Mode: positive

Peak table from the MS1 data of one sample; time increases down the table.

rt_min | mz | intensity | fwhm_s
0.39 | 416.228 | 2.8e4 | 2
0.39 | 461.273 | 2.8e4 | 1
0.39 | 363.186 | 2.7e4 | 2
0.39 | 202.127 | 2.4e4 | 1
0.39 | 247.041 | 1.9e4 | 3
0.39 | 343.206 | 1.7e4 | 2
0.39 | 230.094 | 1.7e4 | 2
0.39 | 315.200 | 1.5e4 | 2
0.39 | 238.162 | 1.5e4 | 2
0.39 | 347.225 | 1.5e4 | 1
0.39 | 186.106 | 1.4e4 | 2
0.39 | 689.213 | 1.4e4 | 2
0.39 | 430.237 | 1.4e4 | 2
0.39 | 259.134 | 1.3e4 | 2
0.39 | 304.159 | 1.3e4 | 2
0.39 | 705.183 | 1.2e4 | 2
0.39 | 331.203 | 1.1e4 | 2
0.39 | 324.056 | 1.1e4 | 3
0.39 | 346.039 | 1.1e4 | 2
0.39 | 362.009 | 1.1e4 | 3
0.39 | 170.073 | 1.1e4 | 1
0.39 | 328.993 | 1.1e4 | 3
0.39 | 329.192 | 1.1e4 | 2
0.39 | 851.264 | 1.0e4 | 2
0.39 | 317.214 | 1.0e4 | 1
0.39 | 429.256 | 8.9e3 | 1
0.39 | 418.256 | 8.9e3 | 1
0.39 | 867.241 | 8.8e3 | 2
0.39 | 276.157 | 8.5e3 | 2
0.39 | 390.232 | 8.2e3 | 1
0.39 | 473.277 | 7.7e3 | 2
0.39 | 404.212 | 7.0e3 | 2
0.39 | 216.056 | 6.5e3 | 2
0.39 | 403.238 | 6.4e3 | 2
0.39 | 357.246 | 6.1e3 | 4
0.39 | 616.338 | 5.7e3 | 1
0.39 | 359.199 | 5.7e3 | 2
0.39 | 547.292 | 5.7e3 | 1
0.40 | 361.184 | 3.3e4 | 2
0.40 | 229.118 | 2.2e4 | 2
